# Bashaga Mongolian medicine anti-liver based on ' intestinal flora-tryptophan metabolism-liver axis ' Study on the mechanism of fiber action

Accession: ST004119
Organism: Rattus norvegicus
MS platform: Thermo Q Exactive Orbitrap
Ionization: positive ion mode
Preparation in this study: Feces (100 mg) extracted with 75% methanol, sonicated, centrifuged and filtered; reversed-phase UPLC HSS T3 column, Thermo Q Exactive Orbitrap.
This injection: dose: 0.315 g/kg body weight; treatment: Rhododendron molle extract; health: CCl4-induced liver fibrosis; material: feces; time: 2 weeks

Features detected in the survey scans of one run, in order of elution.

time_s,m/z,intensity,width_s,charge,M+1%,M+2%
555,165.164,5.3e5,15,-,-,-
555,491.373,5.2e5,26,1,48,-
555,327.251,5.1e5,9,-,-,-
555,107.086,4.8e5,15,-,-,-
555,441.300,4.6e5,15,-,-,-
555,515.371,4.6e5,15,-,-,-
555,137.133,4.5e5,22,-,-,-
555,380.209,4.3e5,9,-,-,-
555,415.303,4.2e5,11,-,-,-
555,437.245,3.6e5,17,-,-,-
555,639.484,3.4e5,15,-,-,-
555,513.319,2.2e5,54,-,-,-
555,107.967,2.1e5,17,-,-,-
555,433.293,2.1e5,24,-,-,-
557,436.339,2.5e6,7,-,-,-
557,396.347,1.9e6,7,1,30,-
557,437.342,1.7e6,11,1,26,-
557,455.351,1.4e6,11,1,39,-
557,371.276,5.6e5,9,-,-,-
557,393.348,4.2e5,19,-,-,-
557,291.232,2.2e5,22,-,-,-
557,215.983,1.9e5,41,-,-,-
560,203.143,2.2e6,11,-,-,-
560,485.360,2.0e6,11,1,33,-
560,189.164,1.8e6,11,-,-,-
560,175.148,1.1e6,11,-,-,-
560,556.405,1.0e6,11,-,-,-
560,405.299,9.3e5,13,-,-,-
560,231.174,9.1e5,9,-,-,-
560,417.300,8.7e5,9,-,-,-
560,133.101,7.5e5,11,-,-,-
560,207.174,7.1e5,13,-,-,-
560,161.132,6.5e5,13,-,-,-
560,177.127,6.5e5,15,-,-,-
560,413.378,6.4e5,41,1,31,-
560,473.362,5.6e5,15,-,-,-
560,363.304,5.4e5,7,-,-,-
560,381.315,4.7e5,15,-,-,-
560,217.159,4.5e5,15,-,-,-
560,573.408,4.3e5,6,-,-,-
560,549.415,4.3e5,11,2,47,-
560,435.347,3.8e5,15,-,-,-
560,586.418,3.4e5,11,-,-,-
560,191.143,3.2e5,13,-,-,-
560,405.351,3.1e5,19,-,-,-
560,379.335,2.9e5,9,-,-,-
560,105.070,2.7e5,19,-,-,-
560,509.383,2.6e5,9,-,-,-
562,457.292,1.7e6,9,-,-,-
562,385.310,1.5e6,6,1,25,-
562,245.190,1.5e6,6,-,-,-
562,203.179,1.4e6,11,-,-,-
562,531.365,9.3e5,15,-,-,-
562,219.174,9.2e5,13,-,-,-
562,259.206,8.6e5,9,-,-,-
562,331.263,8.3e5,13,-,-,-
562,313.252,7.3e5,6,-,-,-
562,217.195,6.5e5,13,-,-,-
562,465.298,6.4e5,13,-,-,-
562,215.179,5.5e5,13,-,-,-
562,193.159,5.4e5,15,-,-,-
562,147.117,5.2e5,13,-,-,-
562,327.268,5.1e5,9,-,-,-
562,173.133,4.7e5,17,-,-,-
562,159.117,4.4e5,24,-,-,-
562,201.164,4.2e5,13,-,-,-
562,119.086,3.8e5,13,-,-,-
562,145.101,3.6e5,28,-,-,-
562,185.133,3.5e5,9,-,-,-
562,515.334,3.5e5,17,-,-,-
562,339.268,3.4e5,13,-,-,-
562,200.223,2.4e5,9,-,-,-
562,559.396,2.4e5,30,-,-,-
562,338.269,2.3e5,11,-,-,-
562,407.294,2.0e5,6,-,-,-
564,512.379,1.8e6,9,-,-,-
564,347.294,1.7e6,11,1,31,-
564,585.472,1.4e6,6,-,-,-
564,437.303,1.1e6,6,-,-,-
564,449.335,9.2e5,13,-,-,-
564,529.382,8.1e5,6,2,71,-
564,510.452,7.3e5,9,-,-,-
564,200.228,6.4e5,63,-,-,-
564,375.289,6.3e5,9,-,-,-
564,551.395,6.1e5,9,-,-,-
564,465.333,5.3e5,9,-,-,-
564,474.430,4.4e5,6,-,-,-
564,527.403,3.8e5,15,-,-,-
564,203.971,2.7e5,11,-,-,-
564,374.225,2.5e5,52,-,-,-
564,445.277,1.9e5,24,-,-,-
566,412.258,7.1e5,9,-,-,-
566,224.056,3.8e5,9,-,-,-
568,468.353,1.8e6,11,1,22,-
568,365.269,1.3e6,9,-,-,-
568,354.319,1.1e6,13,1,22,-
568,507.368,9.9e5,13,2,51,-
568,389.268,9.4e5,9,-,-,-
568,295.263,5.0e5,24,-,-,-
568,473.308,3.9e5,13,-,-,-
